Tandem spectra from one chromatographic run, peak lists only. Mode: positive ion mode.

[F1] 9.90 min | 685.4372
141.1700(6)
184.0719(8)
205.1401(6)
302.2247(4)
353.2595(4)
354.2646(5)
425.8187(11)
426.7672(6)
518.4025(5)
548.5488(4)
637.5151(6)
641.4177(10)
681.4907(13)
682.4985(12)
683.3943(4)
683.4366(9)
685.4323(100)

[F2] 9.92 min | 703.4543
184.0746(18)
280.2986(8)
322.3099(9)
331.2120(10)
340.3231(24)
365.3042(21)
420.1746(7)
521.4620(11)
548.5416(15)
564.5382(14)
565.5300(7)
566.5533(100)
566.6454(7)
567.5552(23)
659.2947(7)
670.4706(8)
701.5187(7)
703.4545(100)

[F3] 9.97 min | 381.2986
112.0299(6)
131.0022(4)
149.0117(6)
223.0518(4)
245.1630(8)
295.1949(16)
313.2075(9)
314.2150(4)
331.2145(22)
332.2186(5)
340.0586(3)
341.2286(8)
359.2440(4)
360.2452(7)
378.2850(9)
378.7936(7)
379.2894(6)
381.2979(100)

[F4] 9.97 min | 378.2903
112.0281(21)
131.0009(13)
149.0137(6)
223.0475(13)
223.0819(3)
245.1571(15)
295.1985(4)
308.9157(3)
313.2046(7)
323.2247(5)
331.2150(9)
341.2359(10)
342.2469(3)
357.7387(3)
358.7061(3)
359.2454(7)
376.2256(3)
378.2899(100)

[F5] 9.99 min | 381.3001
112.0280(8)
131.0008(9)
132.0057(2)
149.0117(2)
223.0483(5)
245.1581(7)
246.1597(2)
323.2271(3)
331.2159(2)
341.2359(6)
342.2366(3)
345.2283(2)
359.2459(4)
378.2892(7)
378.7926(13)
379.2924(12)
379.7932(1)
381.2981(100)

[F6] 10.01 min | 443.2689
139.0796(5)
323.2260(46)
324.2231(14)
341.2395(40)
342.2430(8)
342.2906(7)
343.2364(5)
359.0788(5)
359.2474(63)
360.2506(14)
363.2339(4)
381.2956(6)
397.2572(17)
398.2603(8)
415.2726(12)
417.2730(5)
441.2683(6)
443.2672(100)

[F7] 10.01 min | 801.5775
323.2256(55)
324.2223(7)
341.2370(73)
342.2397(23)
359.2465(91)
360.2497(19)
397.2607(14)
398.2650(9)
415.2683(23)
416.2717(7)
443.2682(100)
444.2721(27)
445.2737(13)
461.2797(15)
681.5466(8)
755.5684(25)
756.5696(15)
801.5757(38)

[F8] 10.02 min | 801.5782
177.0126(10)
323.2286(26)
324.2269(10)
341.2352(63)
342.2401(17)
359.2459(55)
360.2506(11)
361.2483(13)
377.2566(8)
415.2714(8)
443.2684(100)
444.2740(29)
447.2549(8)
462.2882(11)
755.5672(25)
756.5753(13)
757.5808(10)
801.5779(39)

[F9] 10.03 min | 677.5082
184.0737(16)
321.2065(19)
323.2218(13)
339.2234(29)
341.2296(12)
342.2396(8)
357.2262(18)
359.2462(10)
359.2820(9)
435.2830(22)
436.2994(8)
535.4709(11)
538.5056(8)
590.4765(14)
591.4760(12)
659.4780(11)
675.4971(10)
677.5040(100)

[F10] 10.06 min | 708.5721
292.2670(11)
340.3199(17)
341.3179(11)
349.3028(11)
350.3044(17)
353.2621(20)
353.3039(15)
381.3043(17)
526.3868(15)
530.5200(14)
549.5471(15)
564.5457(16)
566.5502(98)
567.5530(100)
704.4623(13)
705.4550(21)
706.4625(11)
708.5692(36)

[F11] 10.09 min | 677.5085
298.2755(7)
321.2104(7)
323.2216(11)
339.2171(10)
341.2368(9)
348.2501(9)
359.2397(9)
360.2463(7)
380.2782(8)
435.2807(14)
436.2765(7)
535.4701(11)
538.5189(14)
576.2150(9)
590.4710(29)
591.4791(14)
660.1389(12)
677.5025(100)

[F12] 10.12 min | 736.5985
245.1589(2)
378.2910(22)
378.7918(13)
379.2921(4)
381.2988(100)
382.3024(24)
557.4443(8)
557.9465(5)

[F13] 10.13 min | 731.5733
184.0736(3)
237.1717(6)
245.1590(12)
370.2991(4)
370.7988(4)
371.3003(4)
378.2894(100)
378.7907(24)
379.2866(2)
399.2923(2)
415.2737(5)
549.4541(9)
549.9564(7)
550.4556(4)
550.9565(2)
557.4415(69)
557.9446(22)
729.5521(3)

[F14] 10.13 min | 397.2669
112.0264(6)
130.9998(5)
223.0493(8)
245.1585(3)
323.2269(6)
324.2204(4)
341.2367(12)
342.2448(4)
359.2460(14)
360.2477(3)
378.2901(100)
378.7895(39)
379.2922(17)

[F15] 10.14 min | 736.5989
245.1589(3)
378.2918(28)
378.7933(16)
379.2934(6)
381.3015(100)
381.9485(2)
382.3029(43)
383.3048(3)
557.4453(14)
557.9470(10)
558.4469(4)

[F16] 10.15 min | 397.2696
112.0294(4)
131.0014(11)
149.0126(3)
223.0489(6)
245.1542(5)
323.2257(4)
341.2385(14)
342.2373(3)
359.2453(11)
360.2517(3)
361.2642(2)
378.2898(100)
378.7918(33)
379.2934(11)
379.7954(2)
380.2888(3)
387.2961(3)

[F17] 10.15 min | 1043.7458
257.2160(6)
324.2477(6)
327.2274(31)
381.2952(7)
458.7660(6)
478.4951(7)
493.0244(6)
526.1097(6)
677.4252(6)
679.5107(9)
681.5190(11)
682.5505(7)
683.2192(7)
683.5381(6)
685.4325(100)
685.5291(15)
686.4420(45)
687.4342(6)

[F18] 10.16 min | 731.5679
237.1723(2)
245.1589(12)
341.3050(3)
359.2484(3)
370.2998(7)
370.8025(5)
378.2903(100)
378.7898(23)
399.2963(4)
415.2759(4)
549.4540(6)
549.9576(7)
550.4544(4)
550.9581(2)
551.4562(2)
557.4442(46)
557.9443(20)

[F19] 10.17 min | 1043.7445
327.2303(34)
341.2252(10)
381.2958(8)
382.2981(8)
503.2343(7)
679.5067(6)
679.5426(11)
680.5249(9)
681.5233(15)
683.4966(9)
685.4344(100)
685.5316(16)
686.4460(44)
687.4418(10)
688.4485(7)
723.5738(7)
1040.8470(6)
1043.7416(7)

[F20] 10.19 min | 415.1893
116.0532(16)
172.1135(24)
315.1050(8)
341.2253(6)
378.2877(5)
413.2578(12)
415.1880(100)

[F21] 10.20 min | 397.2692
112.0284(3)
131.0018(10)
149.0134(3)
167.0199(3)
205.0404(3)
223.0478(8)
245.1601(3)
323.2249(11)
324.2247(5)
341.2380(13)
342.2386(5)
359.2480(8)
360.2531(5)
378.2894(100)
378.7900(88)
379.2928(20)
379.7898(6)
380.2804(5)

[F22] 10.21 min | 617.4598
104.1102(7)
115.0550(7)
129.9886(6)
236.1163(7)
256.2677(13)
265.1444(7)
341.2404(8)
359.3314(11)
418.2527(7)
420.2724(8)
427.2523(9)
471.2040(10)
553.2088(7)
601.1813(6)
614.3040(7)
615.3978(5)
615.4453(5)
617.4594(100)

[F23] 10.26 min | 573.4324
171.1119(7)
284.3086(6)
290.8986(7)
342.8777(5)
359.2504(6)
392.2906(6)
471.1945(8)
472.1879(7)
527.2173(9)
531.3540(7)
539.7529(7)
570.3120(5)
573.4338(100)

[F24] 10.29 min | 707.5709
184.0729(39)
185.0757(8)
322.3120(10)
340.3247(15)
353.2653(8)
521.4478(7)
526.8877(9)
531.8878(8)
548.5353(16)
564.5332(7)
566.5493(100)
567.5529(19)
568.5577(11)
703.4427(12)
704.4568(16)
705.4598(11)
705.5068(9)
707.5683(19)

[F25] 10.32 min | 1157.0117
397.2654(6)
443.2635(6)
494.5638(100)
495.5666(31)
496.5753(13)
764.6284(8)
815.5741(8)
1157.0227(13)

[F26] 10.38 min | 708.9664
184.0749(23)
185.0784(15)
186.0785(7)
326.3054(6)
340.3189(18)
354.3394(7)
381.3002(7)
526.3887(6)
547.4807(6)
548.5388(8)
551.5128(7)
566.5500(100)
567.5544(68)
568.5410(10)
569.5461(7)
705.4999(6)
705.5802(9)
708.9633(93)

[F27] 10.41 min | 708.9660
164.0123(9)
184.0745(29)
185.0755(27)
280.3188(7)
340.3213(17)
521.4524(18)
522.4498(8)
530.3545(11)
548.5632(7)
564.5526(10)
566.5504(100)
567.5507(38)
568.5558(8)
626.1693(8)
671.0308(8)
705.4778(11)
705.5856(15)
708.9647(73)

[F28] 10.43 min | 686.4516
120.9650(11)
164.0064(15)
239.2369(4)
334.2699(3)
341.0266(4)
494.5700(3)
523.4734(9)
545.4543(7)
545.4635(4)
546.4833(7)
547.4653(4)
548.4994(3)
576.1862(4)
644.4438(4)
645.4755(4)
672.6957(4)
683.4249(3)
686.4493(100)

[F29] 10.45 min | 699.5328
125.0026(5)
164.0035(3)
184.0733(100)
372.2621(4)
380.9648(3)
427.2565(2)
457.2797(4)
536.5342(2)
545.8961(4)
558.5203(4)
634.2739(3)
659.2827(7)
669.4871(2)
678.3141(3)
697.3893(2)

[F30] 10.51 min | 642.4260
222.9038(3)
521.7213(4)
548.8204(3)
639.3976(4)
642.4249(100)

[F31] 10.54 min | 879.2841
116.0516(12)
118.0446(3)
172.1144(24)
173.1174(4)
174.1127(2)
268.0173(2)
286.0351(4)
288.0310(6)
395.1522(3)
471.1058(100)
472.1073(31)
473.1026(68)
473.4113(3)
474.1004(16)
475.0980(9)
494.5616(4)
585.8458(4)
725.5645(3)

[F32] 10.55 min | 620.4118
104.1091(3)
115.0869(4)
357.8852(3)
446.9922(3)
481.7978(3)
574.7875(2)
617.4119(3)
617.4620(4)
618.3901(2)
618.4589(2)
618.5264(3)
618.5995(3)
620.4101(100)

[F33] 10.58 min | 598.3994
199.1289(6)
529.4116(6)
595.3892(8)
596.4427(4)
598.3941(100)

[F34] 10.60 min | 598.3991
158.9644(1)
343.2261(2)
382.8364(1)
595.3892(2)
595.8894(1)
596.4449(1)
598.3975(100)

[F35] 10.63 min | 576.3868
199.1347(3)
342.8794(2)
359.2315(2)
392.8539(3)
415.9453(2)
468.8275(2)
528.8227(3)
539.8545(3)
570.5772(3)
573.3668(3)
573.4412(2)
573.8787(4)
574.3027(3)
574.4252(2)
574.4926(2)
576.3853(100)

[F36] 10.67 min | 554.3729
216.9183(2)
226.9529(2)
240.9197(2)
256.2729(2)
284.2980(2)
308.9037(2)
312.8758(2)
330.8881(2)
361.8767(3)
423.8267(2)
484.8232(2)
550.6252(2)
551.6298(7)
552.2759(2)
552.3992(2)
552.5400(2)
552.6224(2)
554.3710(100)

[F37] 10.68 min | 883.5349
172.1133(5)
219.1745(9)
286.0316(5)
362.8582(7)
471.1030(21)
473.1035(17)
475.1043(9)
494.5640(8)
527.7299(8)
605.3393(6)
881.5173(6)
883.5319(100)

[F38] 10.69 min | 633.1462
219.1900(7)
282.0166(7)
430.9168(8)
545.4166(8)
563.3706(6)
598.3835(8)
598.4135(16)
598.8848(7)
599.4069(6)
618.7499(5)
630.4125(6)
631.4520(22)
631.5315(8)
631.5737(5)
633.1492(100)

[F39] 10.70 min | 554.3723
264.2656(2)
298.3448(1)
308.9001(2)
312.8925(1)
313.1768(2)
364.3093(2)
427.2274(2)
428.7537(2)
435.2085(1)
462.8156(1)
531.3466(1)
538.7737(2)
539.9610(2)
543.8868(3)
551.3585(3)
551.6393(4)
552.5873(3)
554.3723(100)

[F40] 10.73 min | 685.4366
99.0653(3)
120.9651(3)
329.2493(4)
330.2422(2)
338.3512(3)
381.3033(2)
459.3021(3)
523.4810(2)
532.3596(6)
532.8607(2)
540.5366(3)
540.8544(2)
549.4795(3)
580.5915(3)
682.5690(2)
683.5142(2)
685.4357(100)

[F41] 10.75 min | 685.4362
120.9622(2)
138.0611(2)
184.0744(2)
323.2283(2)
330.2501(2)
341.2340(4)
388.8421(2)
523.4698(3)
532.3556(2)
545.4492(2)
607.5079(3)
608.4991(2)
681.5410(2)
682.5926(2)
683.0253(2)
683.4305(2)
683.5306(4)
685.4348(100)

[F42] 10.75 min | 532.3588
240.1267(5)
329.2431(7)
371.2532(3)
394.2646(4)
529.8472(4)
530.4523(3)
532.3581(100)

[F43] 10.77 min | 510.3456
109.0999(4)
177.1156(7)
228.2322(4)
248.0556(7)
267.2856(7)
284.2991(10)
285.2992(4)
302.3154(7)
440.6906(5)
469.3422(5)
471.1128(10)
471.1564(3)
476.4636(3)
494.4886(19)
495.5114(6)
508.3757(4)
508.5809(11)
510.3442(100)

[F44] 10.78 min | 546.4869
244.1808(6)
270.2725(6)
510.3406(5)
510.8392(5)
544.3946(8)
544.5490(7)
546.4832(100)

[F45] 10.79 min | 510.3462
133.0853(4)
193.1965(3)
228.2330(8)
229.2310(5)
254.2843(4)
266.2833(6)
270.2761(3)
284.2941(10)
285.2983(3)
302.3099(3)
364.8255(3)
471.0963(5)
477.4856(4)
488.3409(3)
494.4864(11)
495.4970(3)
508.5757(9)
510.3445(100)

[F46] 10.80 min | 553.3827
299.3608(7)
313.1784(6)
510.3637(8)
550.6262(16)
551.3595(5)
551.4682(5)
551.6309(18)
553.3816(100)

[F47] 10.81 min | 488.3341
220.9452(6)
240.9192(16)
346.2395(6)
376.9031(5)
398.8715(4)
428.8571(4)
466.8940(6)
486.3815(4)
486.5000(7)
488.3322(100)

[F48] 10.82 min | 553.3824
313.1664(6)
394.0520(7)
536.4930(6)
545.5734(5)
550.6278(16)
551.0435(6)
551.4196(5)
551.6334(18)
553.3821(100)

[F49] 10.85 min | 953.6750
189.1604(7)
398.8674(7)
534.7617(8)
564.4688(7)
659.3776(5)
953.6800(100)

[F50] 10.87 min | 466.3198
78.0152(8)
177.1131(8)
397.2349(5)
439.8566(7)
463.2862(6)
464.3220(5)
464.5266(5)
466.3182(100)

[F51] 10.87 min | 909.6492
259.1666(3)
259.1907(5)
283.0210(3)
588.2314(5)
891.5650(4)
909.6488(100)

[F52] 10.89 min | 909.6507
184.0449(4)
257.1784(3)
283.0193(7)
341.2218(4)
522.5898(4)
546.4922(3)
686.4310(2)
709.1174(4)
842.6022(4)
907.4926(3)
909.6468(100)

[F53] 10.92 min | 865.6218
139.9298(3)
184.0733(4)
304.8220(3)
480.5636(2)
497.2029(3)
564.7587(3)
595.7111(3)
727.5740(3)
805.8280(2)
842.0744(2)
844.6735(2)
862.5565(4)
863.7550(2)
865.6198(100)

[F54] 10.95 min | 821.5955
184.0653(5)
495.5722(4)
552.5315(13)
818.5930(9)
821.5912(100)

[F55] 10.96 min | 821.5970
146.9810(2)
172.1189(2)
184.0755(3)
250.0955(2)
303.8884(2)
317.2133(2)
329.1666(2)
355.2484(2)
494.5630(4)
495.5719(1)
522.6011(4)
552.5262(5)
566.5447(2)
668.6992(2)
819.5989(2)
821.5953(100)

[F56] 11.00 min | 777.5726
146.9878(4)
184.0701(5)
391.2968(4)
393.2967(6)
410.3467(4)
413.2626(14)
417.3897(5)
517.3412(9)
562.7320(6)
629.5323(6)
758.2347(6)
773.6507(6)
775.5934(5)
777.5706(100)

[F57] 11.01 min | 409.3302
99.1186(3)
131.0000(4)
140.9619(4)
149.0173(2)
162.9505(3)
196.8120(3)
240.0342(3)
301.1356(3)
351.2500(4)
369.2660(2)
370.2716(2)
406.2500(2)
406.3260(2)
406.8263(2)
407.1881(2)
407.2613(2)
407.3194(2)
409.3288(100)

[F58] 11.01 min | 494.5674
226.9527(1)
242.2834(2)
243.2873(2)
274.7990(2)
288.9238(1)
364.8249(1)
387.2779(1)
402.8308(1)
456.1214(1)
457.1247(1)
492.2884(1)
492.8043(1)
494.5651(100)

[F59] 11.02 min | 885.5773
185.9759(2)
413.2656(25)
414.2710(10)
427.2677(3)
428.3084(3)
429.3132(3)
430.9010(2)
494.5662(38)
495.2973(100)
495.5676(17)
496.3031(35)
496.5660(4)
497.3014(11)
497.5832(3)
498.8918(3)
821.6050(3)
882.6057(2)
885.5645(7)

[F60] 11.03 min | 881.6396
147.1273(3)
273.1466(3)
409.3352(3)
413.2663(18)
414.2625(3)
451.3737(12)
452.3764(5)
471.1163(5)
473.0967(3)
493.3807(4)
494.5645(54)
495.2994(100)
495.4635(3)
495.5670(19)
495.8435(4)
496.3024(21)
496.5692(4)
497.3644(3)

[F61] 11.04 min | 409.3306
109.0999(3)
112.0280(2)
130.9978(2)
149.0311(2)
189.0059(2)
193.9410(3)
227.1817(2)
301.1432(2)
323.2270(2)
351.2454(2)
371.1655(3)
392.2495(2)
406.3170(3)
406.8228(2)
407.3155(2)
407.4495(2)
409.3294(100)

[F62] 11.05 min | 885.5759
221.1701(6)
226.9539(9)
338.8786(6)
410.3353(8)
413.2617(9)
414.2679(8)
451.3661(7)
452.3879(8)
494.5667(88)
495.3002(100)
495.5688(47)
496.3066(29)
496.5734(6)
498.9028(6)
499.3171(7)
522.5865(6)
644.7387(6)
885.5787(8)

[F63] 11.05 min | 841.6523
301.1355(6)
302.1360(5)
413.2680(50)
414.2721(20)
451.3768(100)
452.3757(35)
452.4557(6)
453.3730(12)
495.5628(4)
589.7662(7)
777.5684(5)
778.6017(4)
838.5845(5)
838.6990(7)

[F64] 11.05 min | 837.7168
327.1571(5)
409.3344(19)
409.3725(4)
413.2697(32)
414.1955(6)
414.2726(9)
433.8049(5)
436.8580(3)
450.3831(3)
451.3761(100)
451.8566(3)
452.3772(25)
453.3749(8)
770.4115(5)
772.3868(5)
785.1232(5)
835.6546(4)

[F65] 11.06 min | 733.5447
97.0742(4)
184.0737(9)
392.2811(3)
518.6503(4)
729.6036(4)
733.5421(100)

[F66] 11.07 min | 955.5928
163.0588(5)
226.9466(4)
234.8649(5)
413.2690(4)
514.3566(5)
522.5994(4)
573.8121(5)
953.6635(12)
955.5938(100)

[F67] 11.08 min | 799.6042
158.9758(6)
189.0158(4)
226.9512(4)
301.1380(14)
409.3304(15)
410.3340(23)
411.3376(5)
413.2685(100)
414.2674(25)
415.2765(4)
431.2751(4)
663.5485(4)
733.5484(11)
778.4943(6)
797.5843(4)

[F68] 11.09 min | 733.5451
184.0727(17)
185.0828(7)
300.8839(6)
301.2060(5)
343.1862(7)
409.3326(7)
413.2523(4)
610.7544(5)
733.5417(100)

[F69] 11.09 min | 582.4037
158.9708(7)
173.1573(7)
197.9730(7)
240.9175(9)
330.7421(7)
330.8918(5)
409.3380(9)
452.8352(5)
535.8486(7)
571.9273(7)
579.3658(7)
579.5038(12)
580.9034(8)
582.4017(100)

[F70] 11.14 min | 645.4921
416.8862(9)
642.5253(13)
643.3755(9)
643.4406(5)
643.4685(6)
645.4884(100)

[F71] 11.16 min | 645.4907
264.2755(2)
312.8758(2)
404.7975(2)
508.8685(2)
522.5106(2)
523.4653(3)
558.7722(2)
642.4146(2)
643.5565(3)
645.4908(100)

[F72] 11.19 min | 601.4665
129.9893(8)
174.0586(8)
438.7011(8)
458.8501(8)
501.8075(6)
598.3990(10)
598.5194(5)
598.8800(12)
601.4610(100)

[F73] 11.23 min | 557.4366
112.9485(8)
240.9182(16)
312.8687(6)
313.2788(9)
377.8936(6)
400.8410(6)
420.8750(5)
512.8630(6)
554.5076(6)
554.8788(6)
555.3644(6)
555.4470(5)
557.4355(100)

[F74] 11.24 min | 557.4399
223.9071(4)
226.9545(3)
240.9184(12)
262.8918(4)
280.9109(6)
312.8753(3)
330.8864(4)
357.1450(3)
376.8925(3)
382.8381(5)
444.8658(4)
448.2674(4)
553.8998(4)
554.3718(3)
554.8710(4)
555.3618(4)
555.5459(3)
557.4386(100)

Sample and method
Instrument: maXis
Clinical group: chronic periodontitis
Method: C18 reversed-phase UPLC, maXis Q-TOF, positive ESI
Time: month 3 (visit 3)
Project: Periodontitis
Accession: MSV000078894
